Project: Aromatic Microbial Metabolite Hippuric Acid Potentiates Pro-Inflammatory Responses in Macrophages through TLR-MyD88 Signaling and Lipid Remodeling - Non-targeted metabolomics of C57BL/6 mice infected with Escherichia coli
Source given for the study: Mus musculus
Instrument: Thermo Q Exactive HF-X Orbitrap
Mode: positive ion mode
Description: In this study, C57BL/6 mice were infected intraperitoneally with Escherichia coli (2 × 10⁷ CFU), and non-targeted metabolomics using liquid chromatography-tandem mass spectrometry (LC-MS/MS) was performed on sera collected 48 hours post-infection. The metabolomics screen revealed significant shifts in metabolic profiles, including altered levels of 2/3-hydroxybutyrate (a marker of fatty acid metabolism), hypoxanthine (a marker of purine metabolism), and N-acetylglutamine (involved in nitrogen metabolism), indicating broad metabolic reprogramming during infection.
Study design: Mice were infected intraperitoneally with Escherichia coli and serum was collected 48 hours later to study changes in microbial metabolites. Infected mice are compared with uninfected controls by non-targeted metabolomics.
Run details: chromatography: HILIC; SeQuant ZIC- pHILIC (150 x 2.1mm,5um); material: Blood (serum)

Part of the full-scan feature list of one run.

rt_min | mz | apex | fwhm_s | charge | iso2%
16.00 | 122.0066 | 1.4e5 | 17 | - | -
16.02 | 239.0893 | 9.5e5 | 24 | - | -
16.02 | 696.8215 | 4.0e5 | 12 | - | -
16.02 | 128.5288 | 3.6e5 | 7 | - | -
16.02 | 129.3806 | 3.4e5 | 18 | - | -
16.02 | 605.7937 | 2.4e5 | 9 | - | -
16.02 | 528.8885 | 2.2e5 | 16 | - | -
16.02 | 645.8118 | 1.6e5 | 11 | - | -
16.04 | 301.1414 | 5.3e5 | 25 | - | -
16.04 | 738.8125 | 5.1e5 | 16 | - | -
16.04 | 541.8205 | 4.1e5 | 17 | - | -
16.04 | 194.1155 | 4.0e5 | 17 | - | -
16.04 | 432.8643 | 3.4e5 | 18 | - | -
16.04 | 403.8862 | 2.8e5 | 17 | - | -
16.04 | 136.0736 | 2.6e5 | 17 | - | -
16.04 | 252.0255 | 2.5e5 | 22 | - | -
16.04 | 718.8031 | 2.4e5 | 10 | - | -
16.04 | 186.9444 | 2.2e5 | 25 | - | -
16.04 | 304.8919 | 2.1e5 | 24 | - | -
16.04 | 356.2798 | 1.9e5 | 7 | - | -
16.04 | 316.1887 | 1.4e5 | 15 | - | -
16.06 | 632.8484 | 2.1e6 | 15 | - | -
16.06 | 326.8738 | 1.8e6 | 22 | - | -
16.06 | 128.9658 | 1.6e6 | 12 | - | -
16.06 | 354.8955 | 6.9e5 | 13 | - | -
16.06 | 128.9476 | 5.5e5 | 10 | - | -
16.06 | 559.8568 | 5.2e5 | 15 | - | -
16.06 | 466.8431 | 5.1e5 | 20 | - | -
16.06 | 166.9753 | 4.1e5 | 25 | - | -
16.06 | 276.9408 | 3.5e5 | 16 | - | -
16.06 | 169.9803 | 3.5e5 | 15 | - | -
16.06 | 64.0146 | 3.4e5 | 8 | - | -
16.06 | 519.8383 | 3.2e5 | 10 | - | -
16.06 | 662.8293 | 2.5e5 | 10 | - | -
16.06 | 443.9050 | 2.3e5 | 11 | - | -
16.06 | 707.8125 | 2.1e5 | 18 | - | -
16.06 | 199.9570 | 1.2e5 | 8 | - | -
16.08 | 128.9508 | 3.8e6 | 11 | - | -
16.08 | 610.8664 | 1.7e6 | 15 | - | -
16.08 | 128.9489 | 1.4e6 | 6 | - | -
16.08 | 636.7938 | 1.4e6 | 13 | - | -
16.08 | 129.0523 | 1.0e6 | 17 | - | -
16.08 | 168.9419 | 8.0e5 | 8 | - | -
16.08 | 234.9111 | 7.9e5 | 15 | - | -
16.08 | 128.9449 | 7.6e5 | 6 | - | -
16.08 | 104.0085 | 6.7e5 | 20 | - | -
16.08 | 643.8387 | 6.0e5 | 15 | - | -
16.08 | 274.9017 | 5.9e5 | 15 | - | -
16.08 | 537.8746 | 4.2e5 | 13 | - | -
16.08 | 360.8785 | 4.1e5 | 12 | - | -
16.08 | 235.0808 | 4.1e5 | 37 | - | -
16.08 | 239.1621 | 4.0e5 | 18 | - | -
16.08 | 538.8287 | 3.7e5 | 9 | - | -
16.08 | 245.0788 | 3.2e5 | 16 | - | -
16.08 | 340.8703 | 3.1e5 | 11 | - | -
16.08 | 560.8106 | 3.0e5 | 18 | - | -
16.08 | 168.9638 | 2.8e5 | 15 | - | -
16.08 | 455.8651 | 2.7e5 | 12 | - | -
16.08 | 475.8747 | 2.6e5 | 13 | - | -
16.08 | 156.1387 | 2.3e5 | 58 | - | -
16.08 | 666.7749 | 2.0e5 | 18 | - | -
16.08 | 644.7930 | 1.9e5 | 21 | - | -
16.08 | 283.9440 | 1.8e5 | 35 | - | -
16.08 | 202.9220 | 1.7e5 | 25 | - | -
16.08 | 168.9338 | 1.7e5 | 16 | - | -
16.08 | 261.1100 | 1.5e5 | 12 | - | -
16.10 | 424.8649 | 5.3e6 | 15 | - | -
16.10 | 252.9287 | 5.1e6 | 17 | - | -
16.10 | 286.8813 | 3.0e6 | 24 | - | -
16.10 | 592.8040 | 2.0e6 | 15 | - | -
16.10 | 358.8931 | 1.4e6 | 15 | - | -
16.10 | 392.8456 | 1.4e6 | 20 | - | -
16.10 | 716.8309 | 1.3e6 | 16 | - | -
16.10 | 654.8305 | 1.2e6 | 16 | 1 | -
16.10 | 212.0332 | 1.1e6 | 22 | - | -
16.10 | 393.8646 | 9.2e5 | 11 | - | -
16.10 | 435.8559 | 7.9e5 | 11 | - | -
16.10 | 581.8390 | 6.7e5 | 6 | - | -
16.10 | 705.8394 | 4.6e5 | 13 | - | -
16.10 | 499.8288 | 4.3e5 | 16 | - | -
16.10 | 550.8388 | 4.0e5 | 10 | - | -
16.10 | 85.2192 | 3.6e5 | 15 | - | -
16.10 | 698.7683 | 3.6e5 | 11 | - | -
16.10 | 747.8306 | 3.5e5 | 19 | - | -
16.10 | 128.5288 | 3.3e5 | 7 | - | -
16.10 | 623.8302 | 2.7e5 | 18 | - | -
16.10 | 622.3587 | 2.6e5 | 8 | - | -
16.10 | 158.0872 | 2.2e5 | 16 | - | -
16.10 | 208.9360 | 2.1e5 | 7 | - | -
16.10 | 74.2284 | 2.0e5 | 13 | - | -
16.10 | 111.7103 | 1.9e5 | 15 | - | -
16.10 | 111.7112 | 1.7e5 | 8 | - | -
16.10 | 54.0923 | 1.4e5 | 8 | - | -
16.11 | 552.8115 | 5.4e6 | 15 | 1 | -
16.11 | 486.8653 | 3.4e6 | 15 | 1 | -
16.11 | 464.8835 | 2.9e6 | 16 | 1 | -
16.11 | 570.8479 | 2.4e6 | 15 | 1 | -
16.11 | 508.8475 | 2.1e6 | 15 | - | -
16.11 | 314.9031 | 1.7e6 | 16 | - | -
16.11 | 592.8298 | 1.7e6 | 13 | - | -
16.11 | 658.7757 | 1.4e6 | 12 | - | -
16.11 | 676.8124 | 1.2e6 | 13 | - | -
16.11 | 614.8119 | 1.2e6 | 15 | - | -
16.11 | 694.8489 | 1.0e6 | 15 | - | -
16.11 | 432.8383 | 9.0e5 | 19 | - | -
16.11 | 663.8486 | 7.5e5 | 13 | - | -
16.11 | 590.8572 | 7.1e5 | 15 | - | -
16.11 | 68.7265 | 6.7e5 | 17 | - | -
16.11 | 539.8475 | 6.4e5 | 4 | - | -
16.11 | 413.8607 | 5.8e5 | 12 | - | -
16.11 | 68.7271 | 5.7e5 | 16 | - | -
16.11 | 720.7762 | 4.7e5 | 13 | - | -
16.11 | 528.8564 | 4.6e5 | 9 | - | -
16.11 | 141.0912 | 4.6e5 | 10 | - | -
16.11 | 398.8855 | 4.1e5 | 15 | - | -
16.11 | 466.8559 | 3.7e5 | 11 | - | -
16.11 | 85.2200 | 3.4e5 | 15 | - | -
16.11 | 454.8461 | 3.1e5 | 31 | - | -
16.11 | 476.8283 | 2.9e5 | 26 | - | -
16.11 | 261.1313 | 2.9e5 | 22 | - | -
16.11 | 516.8468 | 2.7e5 | 21 | - | -
16.11 | 498.8102 | 2.7e5 | 19 | - | -
16.11 | 603.8207 | 2.4e5 | 16 | - | -
16.11 | 95.2182 | 2.1e5 | 15 | - | -
16.11 | 142.9485 | 1.7e5 | 18 | - | -
16.11 | 215.1258 | 1.6e5 | 15 | - | -
16.11 | 257.9487 | 1.6e5 | 38 | - | -
16.11 | 296.0520 | 1.6e5 | 24 | - | -
16.11 | 74.2289 | 1.5e5 | 16 | - | -
16.13 | 526.8840 | 5.3e6 | 16 | 1 | -
16.13 | 402.8829 | 4.7e6 | 16 | - | -
16.13 | 548.8659 | 2.6e6 | 16 | - | -
16.13 | 530.8294 | 1.9e6 | 15 | 1 | -
16.13 | 173.0788 | 1.5e6 | 25 | - | -
16.13 | 58.7286 | 8.8e5 | 17 | - | -
16.13 | 621.8574 | 8.2e5 | 13 | - | -
16.13 | 674.8395 | 8.0e5 | 15 | - | -
16.13 | 58.7291 | 7.8e5 | 17 | - | -
16.13 | 698.7943 | 7.3e5 | 13 | - | -
16.13 | 601.8481 | 6.0e5 | 15 | - | -
16.13 | 420.8675 | 5.5e5 | 11 | - | -
16.13 | 494.8647 | 5.2e5 | 20 | - | -
16.13 | 413.8738 | 5.0e5 | 12 | - | -
16.13 | 335.1257 | 4.4e5 | 25 | - | -
16.13 | 612.8390 | 4.2e5 | 12 | - | -
16.13 | 497.8561 | 3.9e5 | 13 | - | -
16.13 | 185.1152 | 3.3e5 | 17 | - | -
16.13 | 634.8208 | 2.8e5 | 16 | - | -
16.13 | 85.0650 | 2.8e5 | 22 | - | -
16.13 | 684.8117 | 2.5e5 | 19 | - | -
16.13 | 102.9745 | 2.4e5 | 9 | - | -
16.13 | 79.7239 | 2.0e5 | 15 | - | -
16.13 | 68.7330 | 1.8e5 | 16 | - | -
16.13 | 68.7335 | 1.7e5 | 15 | - | -
16.13 | 446.1204 | 1.7e5 | 71 | - | -
16.13 | 611.8697 | 1.6e5 | 11 | - | -
16.15 | 442.9014 | 2.7e6 | 16 | - | -
16.15 | 157.0839 | 2.2e6 | 21 | - | -
16.15 | 579.8662 | 7.3e5 | 12 | - | -
16.15 | 685.8303 | 6.4e5 | 10 | - | -
16.15 | 230.9467 | 5.9e5 | 15 | - | -
16.15 | 168.9428 | 4.9e5 | 8 | - | -
16.15 | 517.8655 | 4.4e5 | 13 | - | -
16.15 | 506.8746 | 3.7e5 | 12 | - | -
16.15 | 665.8210 | 3.7e5 | 13 | - | -
16.15 | 171.0995 | 3.6e5 | 16 | - | -
16.15 | 282.9100 | 3.0e5 | 18 | - | -
16.15 | 633.3501 | 2.9e5 | 10 | - | -
16.15 | 625.8029 | 2.8e5 | 11 | - | -
16.15 | 234.9469 | 2.5e5 | 18 | - | -
16.15 | 444.8742 | 2.4e5 | 11 | - | -
16.15 | 95.2174 | 2.0e5 | 17 | - | -
16.15 | 233.0789 | 1.9e5 | 20 | - | -
16.15 | 371.8826 | 1.8e5 | 9 | - | -
16.15 | 582.7928 | 1.8e5 | 21 | - | -
16.15 | 226.9368 | 1.7e5 | 9 | - | -
16.15 | 79.7244 | 1.4e5 | 10 | - | -
16.17 | 144.9277 | 4.3e6 | 4 | - | -
16.17 | 147.9984 | 9.0e5 | 21 | - | -
16.17 | 168.9424 | 8.0e5 | 15 | - | -
16.17 | 348.8817 | 7.7e5 | 21 | - | -
16.17 | 561.8295 | 4.1e5 | 13 | - | -
16.17 | 727.8217 | 3.0e5 | 19 | - | -
16.17 | 190.9543 | 2.9e5 | 19 | - | -
16.17 | 179.0658 | 2.7e5 | 20 | - | -
16.17 | 268.8937 | 1.1e5 | 20 | - | -
16.19 | 326.8997 | 3.6e5 | 25 | - | -
16.19 | 106.0459 | 3.5e5 | 21 | - | -
16.19 | 168.9535 | 2.9e5 | 15 | - | -
16.19 | 425.8683 | 2.4e5 | 13 | - | -
16.19 | 292.9086 | 1.9e5 | 24 | - | -
16.19 | 144.0635 | 1.9e5 | 8 | - | -
16.21 | 370.8637 | 5.2e5 | 20 | - | -
16.21 | 234.9262 | 4.3e5 | 16 | - | -
16.21 | 236.0733 | 2.8e5 | 35 | - | -
16.21 | 128.5289 | 1.7e5 | 6 | - | -
16.23 | 184.9203 | 2.8e6 | 6 | - | -
16.23 | 78.9558 | 2.2e6 | 4 | - | -
16.23 | 128.9655 | 1.1e6 | 6 | - | -
16.23 | 221.9391 | 1.3e5 | 11 | - | -
16.23 | 280.9148 | 1.3e5 | 7 | - | -
16.25 | 152.1284 | 3.7e6 | 19 | - | -
16.25 | 224.9128 | 2.9e5 | 12 | - | -
16.25 | 418.8568 | 1.8e5 | 8 | - | -
16.25 | 83.0493 | 1.7e5 | 10 | - | -
16.25 | 55.2331 | 1.2e5 | 8 | - | -
16.26 | 356.8564 | 1.1e6 | 13 | - | -
16.26 | 312.8925 | 5.0e5 | 10 | - | -
16.26 | 290.9105 | 4.3e5 | 10 | - | -
16.26 | 228.9102 | 3.1e5 | 15 | - | -
16.26 | 252.8902 | 2.4e5 | 10 | - | -
16.26 | 186.9185 | 2.3e5 | 12 | - | -
16.26 | 396.8748 | 2.3e5 | 11 | - | -
16.26 | 542.8578 | 2.1e5 | 11 | - | -
16.26 | 268.9027 | 1.7e5 | 13 | - | -
16.28 | 396.8490 | 6.9e5 | 15 | - | -
16.28 | 374.8929 | 3.1e5 | 11 | - | -
16.28 | 212.0884 | 1.8e5 | 7 | - | -
16.28 | 122.0066 | 1.5e5 | 11 | - | -
16.30 | 184.9204 | 3.8e6 | 8 | - | -
16.30 | 250.8921 | 2.8e6 | 12 | - | -
16.30 | 290.8846 | 1.9e6 | 13 | - | -
16.30 | 334.8744 | 3.6e5 | 16 | - | -
16.30 | 568.7852 | 2.2e5 | 11 | - | -
16.30 | 126.0277 | 1.3e5 | 11 | - | -
16.32 | 462.8208 | 5.1e5 | 13 | - | -
16.32 | 292.8827 | 1.6e5 | 9 | - | -
16.32 | 199.9570 | 1.4e5 | 15 | - | -
16.34 | 122.9458 | 5.2e5 | 14 | - | -
16.34 | 80.9540 | 4.2e5 | 11 | - | -
16.34 | 502.8136 | 3.0e5 | 15 | - | -
16.34 | 228.0072 | 2.1e5 | 12 | - | -
16.34 | 200.9579 | 1.5e5 | 20 | - | -
16.34 | 272.0333 | 1.1e5 | 11 | - | -
16.36 | 78.9559 | 4.6e6 | 14 | - | -
16.36 | 79.9899 | 1.4e6 | 8 | - | -
16.36 | 518.7878 | 1.5e5 | 5 | - | -
16.36 | 584.7597 | 1.4e5 | 7 | - | -
16.36 | 81.0173 | 1.2e5 | 10 | - | -
16.36 | 219.1960 | 1.1e5 | 15 | - | -
16.38 | 372.8304 | 3.7e5 | 9 | - | -
16.38 | 412.8229 | 3.1e5 | 9 | - | -
16.38 | 478.7950 | 2.3e5 | 8 | - | -
16.38 | 408.8197 | 1.9e5 | 10 | - | -
16.38 | 448.8124 | 1.9e5 | 7 | - | -
16.38 | 426.8563 | 1.5e5 | 10 | - | -
16.38 | 114.0940 | 1.3e5 | 14 | - | -
16.38 | 462.8455 | 1.3e5 | 14 | - | -
16.40 | 306.8586 | 5.3e5 | 10 | - | -
16.40 | 350.8484 | 1.7e5 | 9 | - | -
16.40 | 464.7864 | 1.5e5 | 7 | - | -
16.40 | 328.8664 | 1.2e5 | 15 | - | -
16.40 | 364.8558 | 1.0e5 | 6 | - | -
16.41 | 280.8734 | 7.8e5 | 26 | - | -
16.41 | 302.8553 | 4.1e5 | 14 | - | -
16.41 | 342.8478 | 2.7e5 | 11 | - | -
16.41 | 494.7687 | 1.4e5 | 7 | - | -
16.43 | 266.8661 | 7.3e5 | 14 | - | -
16.43 | 200.8943 | 6.8e5 | 16 | - | -
16.43 | 212.0895 | 3.2e5 | 16 | - | -
16.43 | 358.8219 | 2.5e5 | 11 | - | -
16.43 | 176.9668 | 2.2e5 | 9 | - | -
16.43 | 424.7937 | 2.0e5 | 7 | - | -
16.43 | 176.9755 | 1.9e5 | 16 | - | -
16.43 | 388.8044 | 1.8e5 | 8 | - | -
16.43 | 428.7969 | 1.5e5 | 9 | - | -
16.43 | 480.7603 | 1.4e5 | 6 | - | -
16.43 | 288.0072 | 1.4e5 | 10 | - | -
16.43 | 404.7783 | 1.3e5 | 8 | - | -
16.43 | 268.8641 | 1.2e5 | 8 | - | -
16.43 | 202.8925 | 1.1e5 | 12 | - | -
16.45 | 160.9018 | 3.3e6 | 15 | - | -
16.45 | 282.8400 | 4.9e5 | 11 | - | -
16.45 | 243.9811 | 4.7e5 | 11 | - | -
16.45 | 322.8325 | 3.0e5 | 11 | - | -
16.45 | 138.9197 | 2.5e5 | 12 | - | -
16.45 | 81.9881 | 1.5e5 | 19 | - | -
16.45 | 317.1154 | 1.5e5 | 15 | - | -
16.45 | 440.7677 | 1.4e5 | 10 | - | -
16.45 | 351.0998 | 1.4e5 | 20 | - | -
16.45 | 442.8303 | 1.3e5 | 14 | - | -
16.47 | 152.1285 | 3.8e6 | 25 | - | -
16.47 | 94.9299 | 3.1e6 | 14 | - | -
16.47 | 162.8999 | 4.0e5 | 15 | - | -
16.49 | 96.9280 | 4.8e5 | 11 | - | -
16.49 | 232.0409 | 3.8e5 | 19 | - | -
16.49 | 198.9233 | 2.4e5 | 11 | - | -
16.49 | 338.8065 | 1.3e5 | 9 | - | -
16.51 | 214.9276 | 3.1e6 | 19 | - | -
16.51 | 318.8292 | 3.9e5 | 16 | - | -
16.51 | 216.9257 | 2.4e5 | 17 | - | -
16.51 | 178.8739 | 2.1e5 | 11 | - | -
16.51 | 298.8139 | 2.0e5 | 10 | - | -
16.51 | 374.7957 | 1.9e5 | 13 | - | -
16.51 | 276.8636 | 1.6e5 | 13 | - | -
16.51 | 458.8041 | 1.5e5 | 7 | - | -
16.51 | 358.8477 | 1.4e5 | 13 | - | -
16.51 | 298.8455 | 1.1e5 | 14 | - | -
16.53 | 194.0850 | 5.3e6 | 18 | - | -
16.53 | 274.8653 | 1.1e6 | 13 | - | -
16.53 | 296.8473 | 7.5e5 | 16 | - | -
16.53 | 312.8212 | 4.2e5 | 11 | - | -
16.53 | 216.8683 | 2.5e5 | 11 | - | -
16.53 | 254.8814 | 1.7e5 | 10 | - | -
16.55 | 290.8392 | 3.3e5 | 10 | - | -
16.55 | 334.8032 | 3.0e5 | 13 | - | -
16.55 | 428.8475 | 2.2e5 | 13 | - | -
16.55 | 488.7854 | 2.1e5 | 10 | - | -
16.55 | 350.7771 | 1.2e5 | 8 | - | -
16.55 | 390.7696 | 1.2e5 | 9 | - | -
16.57 | 252.8834 | 1.1e6 | 11 | - | -
16.57 | 472.8116 | 4.9e5 | 13 | - | -
16.57 | 252.0502 | 3.4e5 | 18 | - | -
16.57 | 203.2235 | 2.8e5 | 50 | - | -
16.57 | 494.7937 | 2.8e5 | 15 | - | -
16.57 | 510.7675 | 2.2e5 | 11 | - | -
16.57 | 146.1655 | 1.4e5 | 19 | - | -
16.57 | 648.7759 | 1.3e5 | 11 | - | -
16.57 | 466.8034 | 1.3e5 | 7 | - | -
16.58 | 450.8296 | 4.8e5 | 10 | - | -
16.58 | 142.0269 | 1.4e5 | 14 | - | -
16.58 | 131.1070 | 1.3e5 | 54 | - | -
16.58 | 371.3161 | 1.3e5 | 59 | - | -
16.60 | 236.9095 | 2.1e6 | 23 | - | -
16.60 | 173.0813 | 1.3e6 | 14 | - | -
16.60 | 209.0692 | 2.4e5 | 13 | - | -
16.60 | 238.9076 | 1.8e5 | 15 | - | -
16.60 | 174.1605 | 1.1e5 | 35 | - | -
16.62 | 456.8376 | 4.1e5 | 17 | - | -
16.62 | 212.0899 | 3.7e5 | 11 | - | -
16.62 | 390.8915 | 3.5e5 | 15 | - | -
16.62 | 654.7841 | 1.2e5 | 11 | - | -
16.62 | 193.9942 | 1.1e5 | 15 | - | -
16.64 | 258.8915 | 1.1e6 | 27 | - | -
16.64 | 412.8735 | 7.9e5 | 16 | - | -
16.64 | 277.0953 | 4.7e5 | 24 | - | -
16.64 | 632.8020 | 1.7e5 | 13 | - | -
16.64 | 125.0381 | 1.2e5 | 20 | - | -
16.64 | 170.0969 | 1.1e5 | 28 | - | -
16.64 | 611.1855 | 1.1e5 | 32 | - | -
16.66 | 434.8556 | 7.0e5 | 16 | - | -
16.66 | 610.8199 | 3.0e5 | 9 | - | -
16.66 | 478.8196 | 2.5e5 | 22 | - | -
16.66 | 209.1905 | 1.5e5 | 47 | - | -
16.66 | 157.0862 | 1.5e5 | 26 | - | -
16.68 | 176.9670 | 2.8e5 | 25 | - | -
16.68 | 588.8382 | 2.1e5 | 13 | - | -
16.74 | 242.9176 | 1.4e6 | 26 | - | -
16.74 | 264.8995 | 5.6e5 | 22 | - | -
16.74 | 440.8636 | 5.3e5 | 23 | - | -
16.74 | 462.8454 | 2.4e5 | 18 | - | -
16.74 | 286.8813 | 2.1e5 | 15 | - | -
16.74 | 118.1229 | 1.3e5 | 175 | - | -
16.74 | 95.9970 | 1.1e5 | 16 | - | -
16.76 | 220.9356 | 3.2e6 | 41 | - | -
16.76 | 418.8816 | 1.1e6 | 33 | - | -
16.76 | 168.9464 | 1.3e5 | 20 | - | -
16.76 | 105.0699 | 1.2e5 | 6 | - | -
16.77 | 616.8278 | 2.5e5 | 24 | - | -
16.77 | 638.8099 | 1.8e5 | 10 | - | -
16.81 | 212.0898 | 5.6e5 | 25 | - | -
16.81 | 220.1826 | 3.6e5 | 171 | - | -
16.81 | 176.9677 | 2.8e5 | 6 | - | -
16.81 | 176.9776 | 1.3e5 | 20 | - | -
16.83 | 91.0545 | 2.0e6 | 72 | - | -
16.83 | 396.8997 | 2.0e6 | 54 | - | -
16.83 | 261.1215 | 1.5e5 | 20 | - | -
16.83 | 157.0862 | 1.2e5 | 10 | - | -
16.85 | 173.0813 | 1.3e6 | 23 | - | -
16.85 | 195.0016 | 2.5e5 | 152 | - | -
16.85 | 298.9129 | 1.8e5 | 35 | - | -
16.85 | 200.9579 | 1.2e5 | 90 | - | -
16.85 | 99.0556 | 1.1e5 | 78 | - | -
16.87 | 594.8459 | 4.6e5 | 31 | - | -
16.87 | 105.0702 | 1.4e5 | 25 | - | -
16.87 | 137.1328 | 1.1e5 | 75 | - | -
16.89 | 152.1285 | 4.1e6 | 27 | - | -
16.89 | 258.9204 | 1.1e5 | 28 | - | -
16.91 | 420.8578 | 2.0e5 | 43 | - | -
16.93 | 59.0607 | 2.1e6 | 68 | - | -
16.94 | 596.8095 | 1.6e5 | 52 | - | -
16.94 | 314.9444 | 1.6e5 | 139 | - | -
16.94 | 199.9571 | 1.3e5 | 70 | - | -
16.94 | 399.2512 | 1.1e5 | 60 | - | -
16.96 | 112.0760 | 1.2e5 | 18 | - | -
16.98 | 79.0214 | 1.6e6 | 71 | - | -
16.98 | 127.0757 | 5.9e5 | 231 | - | -
16.98 | 438.8559 | 2.3e5 | 40 | - | -
16.98 | 748.8292 | 2.3e5 | 48 | - | -
16.98 | 124.0414 | 1.1e5 | 34 | - | -
16.98 | 216.1681 | 1.0e5 | 24 | - | -
17.00 | 61.0400 | 1.6e6 | 24 | - | -
17.00 | 157.0862 | 1.3e5 | 11 | - | -
17.00 | 116.0790 | 1.2e5 | 36 | - | -
17.02 | 97.0287 | 1.0e5 | 31 | - | -
17.04 | 217.1076 | 4.7e6 | 72 | - | -
17.04 | 572.8639 | 8.5e5 | 58 | - | -
17.04 | 212.0900 | 6.0e5 | 29 | - | -
17.04 | 117.9598 | 1.3e5 | 37 | - | -
17.04 | 191.1283 | 1.1e5 | 40 | - | -
